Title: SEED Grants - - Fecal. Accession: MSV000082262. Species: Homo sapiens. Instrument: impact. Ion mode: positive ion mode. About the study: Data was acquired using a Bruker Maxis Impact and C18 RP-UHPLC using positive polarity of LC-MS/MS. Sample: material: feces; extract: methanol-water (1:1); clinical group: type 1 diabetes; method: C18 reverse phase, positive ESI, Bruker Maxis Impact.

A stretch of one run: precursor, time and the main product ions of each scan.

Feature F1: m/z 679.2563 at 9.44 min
226.9534(1) / 337.1064(57) / 338.1096(12) / 339.1120(1) / 365.1379(100) / 366.1405(23) / 367.1431(4) / 677.4602(4)

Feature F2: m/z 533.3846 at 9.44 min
90.9754(1) / 135.0050(1) / 191.0672(1) / 226.9562(1) / 249.1079(2) / 337.1070(2) / 531.3895(14) / 533.3839(100)

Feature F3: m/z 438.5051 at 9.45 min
184.8913(2) / 233.0809(2) / 435.2722(2) / 436.2765(3) / 438.5067(100)

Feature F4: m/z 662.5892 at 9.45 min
233.0790(10) / 337.1058(7) / 346.1859(2) / 347.1816(1) / 349.2014(2) / 353.0801(2) / 365.1347(2) / 380.3353(4) / 409.2730(2) / 438.2837(2) / 659.4589(4) / 660.4664(2) / 660.5143(2) / 660.5765(7) / 662.5911(100)

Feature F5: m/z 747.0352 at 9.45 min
87.0456(10) / 108.0858(18) / 115.0752(20) / 117.0908(34) / 137.1062(8) / 157.1228(18) / 175.1334(38) / 233.1773(16) / 337.1074(18) / 389.2482(10) / 447.3086(11) / 505.3427(10) / 563.3849(11) / 621.4307(11) / 679.4646(8) / 679.6147(12) / 725.5030(100) / 725.8372(92) / 726.1704(78) / 726.5057(23) / 726.8439(14) / 743.0137(10) / 743.5117(19) / 744.0095(12) / 744.4692(8) / 744.5211(14) / 745.1831(14) / 745.5319(18)

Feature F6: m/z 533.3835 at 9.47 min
90.9756(2) / 135.0019(3) / 217.0786(2) / 240.9176(2) / 337.1047(9) / 531.3232(2) / 531.3870(33) / 533.3836(100)

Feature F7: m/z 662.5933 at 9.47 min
177.0897(2) / 184.8894(2) / 216.9255(3) / 233.0796(11) / 249.1120(2) / 333.2048(2) / 337.1099(8) / 338.1100(3) / 349.1903(2) / 351.1178(3) / 351.2210(2) / 365.1389(3) / 380.3329(6) / 438.2870(2) / 659.4565(4) / 659.5099(4) / 660.4462(3) / 660.5721(6) / 662.5909(100)

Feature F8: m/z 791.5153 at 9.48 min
108.0840(2) / 115.0747(2) / 117.0887(5) / 131.0690(2) / 157.1244(4) / 175.1319(4) / 177.1152(3) / 186.1236(3) / 187.0980(2) / 226.9506(2) / 337.1033(6) / 365.1335(10) / 366.1437(3) / 445.2341(3) / 563.3694(3) / 756.5191(13) / 757.0129(13) / 757.5226(100) / 758.0264(69) / 758.4536(3) / 758.5311(42) / 759.0293(19) / 759.5340(3) / 787.5447(9) / 788.0513(9) / 788.5575(3) / 789.5097(5) / 789.5613(5)

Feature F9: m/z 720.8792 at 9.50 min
99.0803(27) / 108.0861(32) / 115.0756(29) / 117.0911(85) / 157.1050(27) / 157.1224(32) / 175.1335(65) / 186.1254(44) / 233.1760(54) / 371.2416(29) / 380.2486(60) / 389.2520(67) / 409.2699(74) / 409.7726(28) / 438.2912(73) / 438.7919(36) / 447.2956(100) / 467.3109(72) / 467.8136(33) / 496.3342(64) / 505.3357(90) / 525.3537(38) / 525.8562(32) / 554.3748(40) / 563.3800(68) / 621.4218(72) / 679.4635(91) / 680.4659(29)

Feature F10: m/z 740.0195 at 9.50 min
87.0440(48) / 99.0797(25) / 115.0733(25) / 117.0910(75) / 157.1212(33) / 175.1331(55) / 203.1288(23) / 233.1759(60) / 313.1991(23) / 331.2105(30) / 337.1031(25) / 380.2513(22) / 389.2544(54) / 409.2654(30) / 438.2889(26) / 447.2926(33) / 448.3014(25) / 467.3121(29) / 505.3381(62) / 563.3784(57) / 621.4236(59) / 622.4266(27) / 679.4693(62) / 680.4678(26) / 719.5000(23) / 736.4930(32) / 737.5060(100) / 738.5112(62)

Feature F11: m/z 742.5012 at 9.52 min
87.0439(6) / 117.0897(5) / 157.1230(5) / 175.1335(5) / 200.1219(5) / 203.1283(3) / 226.9502(3) / 233.1754(3) / 389.2540(3) / 417.2482(5) / 447.2935(4) / 475.2903(4) / 505.3326(7) / 563.3766(5) / 621.4233(6) / 622.4257(3) / 679.4604(4) / 719.4910(3) / 725.4970(6) / 725.8366(6) / 726.1727(3) / 737.5118(5) / 738.5137(3) / 739.5065(4) / 739.5793(5) / 740.5061(3) / 740.5815(3) / 742.5001(100)

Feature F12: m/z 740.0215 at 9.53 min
87.0446(64) / 99.0811(47) / 115.0749(26) / 117.0917(89) / 157.1210(49) / 175.1332(73) / 186.1250(23) / 203.1283(23) / 215.1506(26) / 233.1747(34) / 313.2011(27) / 380.2509(29) / 389.2513(52) / 409.2714(27) / 417.2468(24) / 438.2905(29) / 447.2950(67) / 467.3171(26) / 496.3325(24) / 505.3358(62) / 563.3793(66) / 621.4231(72) / 622.4252(24) / 679.4623(64) / 680.4673(43) / 736.4977(24) / 737.5119(100) / 738.5086(40)

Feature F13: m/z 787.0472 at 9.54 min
99.0801(2) / 117.0907(8) / 157.1042(4) / 157.1207(3) / 175.1337(7) / 186.1241(5) / 215.1474(3) / 233.1745(5) / 313.2014(3) / 331.2123(3) / 389.2536(7) / 447.2938(8) / 448.2986(3) / 505.3354(9) / 506.3420(3) / 561.3627(2) / 563.3782(9) / 564.3829(3) / 621.4220(7) / 622.4235(2) / 679.4620(8) / 680.4731(2) / 737.5027(4) / 738.5137(2) / 757.5330(2) / 783.5919(2) / 785.5118(2) / 787.0469(100)

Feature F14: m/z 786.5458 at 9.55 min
99.0801(3) / 115.0753(2) / 117.0914(8) / 157.1045(4) / 157.1216(2) / 175.1326(6) / 186.1249(6) / 215.1460(2) / 233.1754(4) / 244.1657(1) / 313.2000(2) / 331.2106(3) / 337.1060(1) / 365.1366(2) / 371.2438(2) / 389.2517(8) / 447.2959(10) / 448.2940(2) / 505.3363(8) / 506.3409(3) / 563.3793(8) / 564.3832(2) / 621.4214(7) / 622.4265(2) / 679.4644(6) / 680.4714(2) / 737.5037(5) / 786.5457(100)

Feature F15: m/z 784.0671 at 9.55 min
99.0804(27) / 108.0855(19) / 115.0754(20) / 117.0908(100) / 157.1033(35) / 157.1219(47) / 175.1334(91) / 186.1248(45) / 215.1456(23) / 233.1750(53) / 244.1685(19) / 313.2007(20) / 331.2086(26) / 365.1351(27) / 371.2395(18) / 389.2509(72) / 447.2929(96) / 448.2975(18) / 505.3368(84) / 506.3373(21) / 563.3788(61) / 564.3813(24) / 621.4189(75) / 622.4229(27) / 679.4641(54) / 680.4713(22) / 737.5028(38) / 738.5091(21)

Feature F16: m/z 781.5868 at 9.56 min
99.0799(24) / 115.0757(17) / 117.0910(100) / 157.1066(24) / 157.1215(37) / 175.1336(81) / 186.1250(45) / 215.1455(20) / 233.1756(51) / 244.1669(18) / 291.2193(15) / 313.2004(18) / 331.2112(27) / 365.1366(14) / 371.2406(16) / 389.2525(68) / 447.2950(90) / 448.2978(20) / 505.3375(79) / 506.3433(23) / 563.3786(68) / 564.3829(17) / 621.4208(64) / 622.4249(24) / 679.4641(53) / 680.4695(15) / 737.5037(40) / 738.5091(15)

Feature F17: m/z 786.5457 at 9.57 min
99.0804(2) / 115.0756(1) / 117.0907(6) / 157.1037(3) / 157.1216(2) / 175.1336(5) / 186.1250(5) / 215.1460(3) / 233.1750(3) / 244.1669(2) / 313.2005(2) / 331.2093(2) / 371.2418(1) / 389.2533(8) / 390.2555(1) / 447.2958(8) / 448.2979(2) / 505.3366(8) / 506.3396(2) / 563.3782(8) / 564.3817(2) / 621.4214(7) / 622.4221(2) / 679.4624(6) / 680.4661(2) / 737.5067(4) / 738.5097(2) / 786.5457(100)

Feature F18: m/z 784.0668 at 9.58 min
99.0803(22) / 108.0861(16) / 115.0760(25) / 117.0913(100) / 157.1055(36) / 157.1212(40) / 175.1335(89) / 186.1243(53) / 215.1470(22) / 233.1754(55) / 291.2173(20) / 313.1996(22) / 331.2104(25) / 365.1368(16) / 371.2422(17) / 389.2527(82) / 447.2953(99) / 448.2987(24) / 505.3364(91) / 506.3396(28) / 563.3785(77) / 564.3834(31) / 621.4226(81) / 622.4245(23) / 679.4642(58) / 680.4673(24) / 737.5061(46) / 738.5074(20)

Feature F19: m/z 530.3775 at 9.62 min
90.9750(27) / 120.9861(57) / 158.9660(29) / 175.1325(29) / 226.9547(20) / 261.1496(22) / 275.1611(100) / 276.1666(26) / 313.2012(19) / 337.1055(35) / 380.2488(23) / 389.2507(39) / 429.2864(21) / 447.2943(68) / 505.3359(50)

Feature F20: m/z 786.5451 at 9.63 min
99.0803(1) / 115.0753(1) / 117.0908(5) / 157.1040(3) / 157.1202(2) / 175.1331(4) / 186.1250(4) / 215.1466(2) / 233.1751(2) / 313.1992(2) / 331.2102(2) / 371.2427(1) / 389.2527(6) / 390.2568(1) / 447.2945(8) / 448.2983(2) / 505.3364(7) / 506.3394(2) / 561.3629(1) / 563.3790(7) / 564.3831(2) / 621.4203(6) / 622.4240(2) / 679.4630(5) / 680.4680(2) / 737.5060(4) / 738.5071(1) / 786.5449(100)

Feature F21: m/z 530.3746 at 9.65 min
117.0931(22) / 129.9898(28) / 135.0017(27) / 158.9654(20) / 175.1326(26) / 191.0663(34) / 275.1646(37) / 331.2173(34) / 337.1106(30) / 351.2261(24) / 371.2381(23) / 371.7419(24) / 387.2339(22) / 389.2509(82) / 409.2696(37) / 438.2890(20) / 447.2925(25) / 448.2937(23) / 487.3269(22) / 505.3378(100) / 506.3447(36) / 507.3472(24) / 530.3738(27)

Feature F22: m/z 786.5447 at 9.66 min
99.0807(1) / 115.0750(2) / 117.0910(5) / 157.1038(3) / 157.1212(2) / 175.1331(4) / 186.1248(4) / 215.1465(2) / 233.1753(3) / 313.1989(2) / 331.2100(2) / 371.2415(1) / 389.2526(6) / 390.2543(1) / 447.2945(8) / 448.2969(2) / 503.3208(1) / 505.3365(7) / 506.3390(2) / 563.3783(6) / 564.3823(2) / 621.4207(6) / 622.4236(2) / 679.4636(5) / 680.4639(2) / 737.5044(4) / 738.5084(2) / 786.5449(100)

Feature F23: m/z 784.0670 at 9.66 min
99.0801(24) / 115.0750(32) / 117.0909(100) / 157.1041(43) / 157.1215(37) / 175.1327(81) / 186.1243(49) / 215.1462(22) / 233.1749(54) / 244.1669(16) / 291.2183(17) / 313.2000(22) / 331.2096(33) / 371.2404(18) / 389.2527(84) / 390.2581(18) / 447.2935(97) / 448.2979(26) / 505.3360(96) / 506.3386(30) / 563.3782(94) / 564.3823(28) / 621.4203(80) / 622.4213(29) / 679.4613(64) / 680.4685(27) / 737.5040(56) / 738.5089(20)

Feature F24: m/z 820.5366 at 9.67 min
87.0468(1) / 90.9760(2) / 108.0851(2) / 115.0746(1) / 117.0909(2) / 131.0681(2) / 133.0850(2) / 175.1307(2) / 187.0993(1) / 226.9491(1) / 233.1761(2) / 337.1097(1) / 365.1381(1) / 785.5369(8) / 786.0328(7) / 786.5457(100) / 787.0459(76) / 787.5471(41) / 788.0483(19) / 788.5469(2) / 789.0491(1) / 802.8933(3) / 803.2243(3) / 816.5736(5) / 817.0757(4) / 817.5662(4) / 817.9014(1) / 818.5670(2)

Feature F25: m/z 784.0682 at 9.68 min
99.0803(33) / 115.0756(42) / 117.0910(95) / 157.1044(43) / 157.1217(37) / 175.1332(70) / 186.1250(50) / 215.1457(19) / 233.1752(49) / 313.1995(27) / 331.2102(28) / 371.2408(21) / 389.2532(79) / 390.2558(16) / 445.2803(18) / 447.2949(100) / 448.2961(26) / 503.3183(16) / 505.3363(94) / 506.3413(30) / 563.3782(94) / 564.3828(27) / 621.4220(91) / 622.4247(31) / 679.4639(70) / 680.4680(26) / 737.5060(53) / 738.5074(23)

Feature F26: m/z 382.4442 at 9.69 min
177.0464(3) / 382.4417(100)

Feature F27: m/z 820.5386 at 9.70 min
87.0431(3) / 117.0907(3) / 131.0700(3) / 175.1359(3) / 186.1254(2) / 216.9223(3) / 226.9521(4) / 233.1739(3) / 337.1126(3) / 785.5320(10) / 786.0461(11) / 786.4030(2) / 786.5460(100) / 787.0461(83) / 787.5486(51) / 787.9399(2) / 788.0464(17) / 788.5524(6) / 789.0592(3) / 802.9013(6) / 803.2271(8) / 816.0636(3) / 816.5670(24) / 817.0728(25) / 817.5627(14) / 817.8984(3) / 818.0712(3) / 818.5336(2)

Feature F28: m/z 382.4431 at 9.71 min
158.9667(4) / 382.4416(100)

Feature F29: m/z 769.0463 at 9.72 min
87.0444(100) / 99.0802(34) / 117.0900(47) / 157.1215(37) / 200.1220(37) / 203.1270(41) / 226.9535(62) / 229.1418(27) / 233.1758(54) / 337.1074(56) / 359.2040(37) / 417.2493(35) / 475.2929(37) / 505.3394(25) / 533.3285(28) / 591.3719(26) / 621.4189(32) / 679.4590(50) / 725.5016(69) / 725.8347(26) / 726.1711(28) / 737.5083(48) / 744.8439(26) / 745.1797(23) / 745.5243(24) / 749.0230(26) / 766.0193(22) / 767.0119(22)

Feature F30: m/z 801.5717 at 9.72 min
115.0747(56) / 117.0907(100) / 157.1044(37) / 157.1224(43) / 175.1331(83) / 186.1241(41) / 233.1733(65) / 380.2502(38) / 389.2559(76) / 409.2726(60) / 438.2893(82) / 447.2956(57) / 467.3096(64) / 467.8163(44) / 496.3311(55) / 496.8347(49) / 505.3396(69) / 525.3539(64) / 525.8477(41) / 554.3792(53) / 563.3771(45) / 583.3947(37) / 583.8995(38) / 621.4193(67) / 679.4639(56) / 737.5068(57) / 795.5483(61) / 796.5524(39)

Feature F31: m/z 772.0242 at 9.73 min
87.0438(8) / 117.0900(4) / 175.1346(4) / 200.1195(5) / 203.1278(3) / 226.9519(13) / 233.1753(3) / 337.1041(6) / 341.1942(3) / 389.2528(4) / 417.2512(5) / 447.2944(4) / 475.2866(4) / 505.3387(4) / 533.3320(3) / 621.4127(3) / 679.4598(5) / 725.4990(3) / 725.8379(6) / 726.1772(3) / 737.5068(3) / 749.0301(3) / 769.1952(4) / 769.4384(5) / 769.5356(4) / 769.9432(3) / 770.5072(5) / 772.0225(100)

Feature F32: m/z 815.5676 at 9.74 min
99.0813(3) / 117.0910(7) / 157.1046(4) / 157.1225(3) / 175.1329(6) / 186.1251(5) / 215.1455(2) / 233.1764(4) / 273.1890(2) / 313.1998(3) / 331.2101(3) / 389.2529(7) / 390.2578(2) / 447.2944(8) / 505.3376(7) / 563.3787(8) / 564.3845(3) / 621.4216(7) / 622.4274(2) / 679.4629(6) / 680.4677(3) / 737.5020(5) / 738.5104(3) / 786.5396(2) / 787.0457(2) / 795.5541(3) / 796.5556(2) / 815.5676(100)

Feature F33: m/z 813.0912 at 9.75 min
99.0806(25) / 115.0751(23) / 117.0914(100) / 157.1049(31) / 157.1215(35) / 175.1333(79) / 186.1252(37) / 215.1462(23) / 233.1764(52) / 244.1681(22) / 291.2187(18) / 313.1989(20) / 331.2104(27) / 389.2533(59) / 447.2936(65) / 448.2990(19) / 505.3375(83) / 506.3452(24) / 563.3798(74) / 564.3831(23) / 621.4242(70) / 622.4278(22) / 679.4637(51) / 680.4675(22) / 737.5068(44) / 738.5098(20) / 795.5500(32) / 796.5568(16)

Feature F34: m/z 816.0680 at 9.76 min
99.0809(2) / 117.0912(7) / 157.1044(3) / 157.1206(3) / 175.1331(4) / 186.1237(4) / 215.1459(2) / 233.1761(3) / 313.2001(2) / 331.2107(3) / 337.1075(2) / 389.2531(6) / 447.2932(9) / 448.2973(2) / 505.3373(8) / 506.3396(3) / 563.3800(7) / 564.3813(2) / 621.4218(7) / 622.4249(3) / 679.4640(7) / 680.4693(2) / 737.5073(5) / 738.5086(2) / 795.5483(3) / 796.5510(2) / 814.5661(3) / 816.0687(100)

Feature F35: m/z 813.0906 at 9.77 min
99.0804(34) / 108.0856(26) / 115.0752(31) / 117.0907(82) / 157.1045(44) / 157.1222(56) / 175.1336(84) / 186.1252(61) / 215.1481(37) / 233.1750(61) / 291.2186(22) / 313.1997(23) / 331.2106(29) / 337.1063(25) / 389.2519(74) / 447.2942(100) / 448.2985(19) / 505.3369(98) / 506.3397(26) / 563.3779(93) / 564.3828(26) / 621.4207(86) / 622.4249(33) / 679.4642(67) / 680.4678(28) / 737.5060(49) / 738.5095(24) / 795.5514(40)

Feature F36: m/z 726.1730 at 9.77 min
117.0908(14) / 175.1330(9) / 186.1253(9) / 313.1987(7) / 351.2274(8) / 371.2405(7) / 380.2481(12) / 389.2509(15) / 409.2700(18) / 409.7717(11) / 438.2908(23) / 438.7930(12) / 447.2937(19) / 467.3110(18) / 467.8128(13) / 496.3312(19) / 496.8352(8) / 505.3357(17) / 525.3529(17) / 525.8549(8) / 554.3752(10) / 563.3810(12) / 583.3945(8) / 621.4183(12) / 622.4280(7) / 679.4656(15) / 680.4664(8) / 726.1707(100)

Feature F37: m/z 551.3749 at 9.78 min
117.0902(5) / 158.9646(3) / 175.1334(3) / 226.9502(3) / 233.0781(3) / 240.9184(3) / 265.1435(2) / 313.2030(4) / 337.1073(18) / 338.1119(20) / 339.1159(4) / 380.2474(3) / 389.2487(6) / 390.2487(3) / 409.2674(3) / 409.7670(2) / 438.2931(4) / 438.7990(3) / 447.2938(9) / 448.3015(2) / 505.3364(9) / 506.3380(3) / 548.4042(3) / 548.5139(3) / 549.4269(3) / 549.4902(11) / 551.3733(100)

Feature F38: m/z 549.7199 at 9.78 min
90.9757(2) / 117.0906(3) / 157.1220(2) / 216.9235(6) / 217.0800(2) / 226.9507(2) / 233.0790(12) / 234.0835(2) / 313.2020(3) / 331.2056(4) / 337.1064(100) / 338.1118(17) / 339.1118(3) / 342.2204(3) / 371.2402(4) / 380.2399(3) / 389.2523(7) / 390.2562(2) / 409.2687(4) / 409.7668(3) / 438.2914(2) / 445.2767(2) / 447.3010(8) / 505.3385(7) / 546.5021(3) / 547.3746(3) / 547.4102(3) / 547.4942(3)

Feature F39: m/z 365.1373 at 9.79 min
90.9761(20) / 105.0325(4) / 158.9641(13) / 161.0186(3) / 163.0351(2) / 226.9528(6) / 243.0990(4) / 349.1977(2) / 363.2050(2) / 365.1372(100)

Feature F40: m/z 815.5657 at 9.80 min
99.0798(2) / 117.0908(6) / 157.1044(3) / 157.1214(3) / 175.1330(5) / 186.1246(4) / 215.1460(2) / 233.1756(3) / 244.1667(2) / 313.1999(2) / 331.2102(2) / 337.1041(1) / 389.2522(6) / 447.2943(8) / 448.2973(2) / 505.3378(7) / 506.3388(2) / 563.3785(8) / 564.3831(2) / 621.4211(7) / 622.4246(2) / 679.4620(6) / 680.4651(2) / 737.5052(5) / 738.5078(2) / 795.5474(3) / 796.5531(1) / 815.5658(100)

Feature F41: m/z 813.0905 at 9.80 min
99.0803(31) / 115.0750(24) / 117.0910(99) / 157.1045(40) / 157.1216(44) / 175.1331(82) / 186.1247(54) / 215.1464(25) / 233.1754(50) / 291.2190(16) / 313.1990(27) / 331.2102(28) / 337.1068(19) / 389.2516(76) / 447.2950(97) / 448.2964(28) / 505.3368(100) / 506.3395(25) / 563.3785(100) / 564.3828(31) / 621.4199(93) / 622.4227(29) / 679.4625(69) / 680.4667(29) / 737.5047(58) / 738.5077(23) / 795.5469(45) / 796.5518(20)

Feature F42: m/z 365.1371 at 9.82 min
90.9772(13) / 105.0318(4) / 158.9643(11) / 161.0178(4) / 226.9507(6) / 243.0989(4) / 249.1481(2) / 363.1682(2) / 363.2118(2) / 365.1371(100)

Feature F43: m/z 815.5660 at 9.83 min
99.0800(2) / 117.0909(5) / 157.1035(3) / 157.1211(3) / 175.1328(4) / 186.1243(4) / 215.1457(2) / 233.1751(3) / 244.1667(1) / 313.1999(2) / 331.2117(2) / 337.1049(2) / 389.2524(6) / 447.2942(8) / 448.2980(2) / 505.3361(8) / 506.3407(2) / 563.3779(7) / 564.3809(2) / 621.4201(7) / 622.4240(2) / 679.4630(6) / 680.4662(2) / 737.5048(4) / 738.5091(2) / 795.5489(3) / 796.5497(2) / 815.5657(100)

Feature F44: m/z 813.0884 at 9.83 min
99.0800(26) / 115.0749(27) / 117.0908(91) / 157.1043(43) / 157.1213(42) / 175.1332(80) / 186.1245(54) / 215.1461(23) / 233.1750(45) / 244.1672(20) / 313.1998(20) / 331.2107(28) / 371.2415(17) / 389.2523(77) / 447.2943(100) / 448.2984(24) / 505.3363(92) / 506.3394(25) / 563.3778(96) / 564.3820(27) / 621.4197(89) / 622.4232(31) / 679.4626(73) / 680.4678(34) / 737.5062(58) / 738.5079(29) / 795.5480(43) / 796.5533(20)

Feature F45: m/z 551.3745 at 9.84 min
117.0913(3) / 157.1021(2) / 175.1337(3) / 233.0809(2) / 313.1978(3) / 331.2094(3) / 337.1051(7) / 338.1091(7) / 351.2223(3) / 371.2391(3) / 380.2487(3) / 389.2535(8) / 390.2502(2) / 409.2668(2) / 429.2812(2) / 438.2851(3) / 447.2929(11) / 448.2989(3) / 467.3108(3) / 467.8179(2) / 505.3353(10) / 506.3405(2) / 549.4053(2) / 549.4909(4) / 551.3746(100)

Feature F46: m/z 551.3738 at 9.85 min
81.0308(1) / 115.0757(2) / 117.0917(2) / 175.1339(2) / 233.1735(2) / 237.1093(1) / 313.2014(3) / 331.2148(3) / 337.1085(6) / 338.1114(5) / 339.1152(1) / 371.2426(3) / 380.2519(1) / 387.2346(1) / 389.2527(10) / 390.2643(2) / 409.2696(2) / 438.2892(3) / 447.2955(9) / 448.2811(1) / 467.3105(1) / 487.3248(1) / 505.3369(5) / 525.3543(1) / 549.4904(4) / 551.3729(100)

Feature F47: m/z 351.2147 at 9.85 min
90.9760(9) / 333.2050(8) / 349.1956(27) / 351.2148(100)

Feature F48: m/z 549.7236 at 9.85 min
117.0910(7) / 175.1332(7) / 233.0801(12) / 234.0816(3) / 261.1471(5) / 262.1499(6) / 313.2022(6) / 331.2094(5) / 337.1061(100) / 338.1103(16) / 371.2367(4) / 380.2480(5) / 389.2531(10) / 409.2734(7) / 429.2796(4) / 438.2892(6) / 438.7993(4) / 447.2949(20) / 448.3020(5) / 467.3095(5) / 467.8191(3) / 496.3301(3) / 505.3387(13) / 506.3372(3) / 547.4301(4)

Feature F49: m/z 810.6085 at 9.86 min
99.0803(28) / 115.0747(32) / 117.0908(94) / 157.1040(34) / 157.1226(39) / 175.1331(85) / 186.1246(54) / 215.1459(28) / 233.1748(55) / 273.1890(17) / 313.2004(26) / 331.2108(26) / 389.2531(78) / 390.2545(21) / 447.2943(100) / 448.2986(26) / 505.3365(98) / 506.3388(32) / 563.3781(93) / 564.3829(32) / 621.4207(89) / 622.4244(33) / 679.4641(80) / 680.4677(28) / 737.5057(65) / 738.5075(28) / 795.5481(49) / 796.5508(20)

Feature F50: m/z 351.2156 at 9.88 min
333.2092(7) / 334.2167(3) / 349.1987(21) / 351.2154(100)

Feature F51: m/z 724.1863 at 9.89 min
117.0906(81) / 157.1043(31) / 157.1218(30) / 175.1333(70) / 186.1254(41) / 233.1745(41) / 313.2007(26) / 351.2241(29) / 380.2502(49) / 389.2511(82) / 409.2697(74) / 409.7699(36) / 438.2904(100) / 438.7929(45) / 447.2962(97) / 467.3114(98) / 467.8110(45) / 496.3320(81) / 496.8332(49) / 505.3379(85) / 525.3539(54) / 525.8563(27) / 554.3768(52) / 563.3789(75) / 621.4224(76) / 622.4197(27) / 679.4664(74) / 680.4679(35)
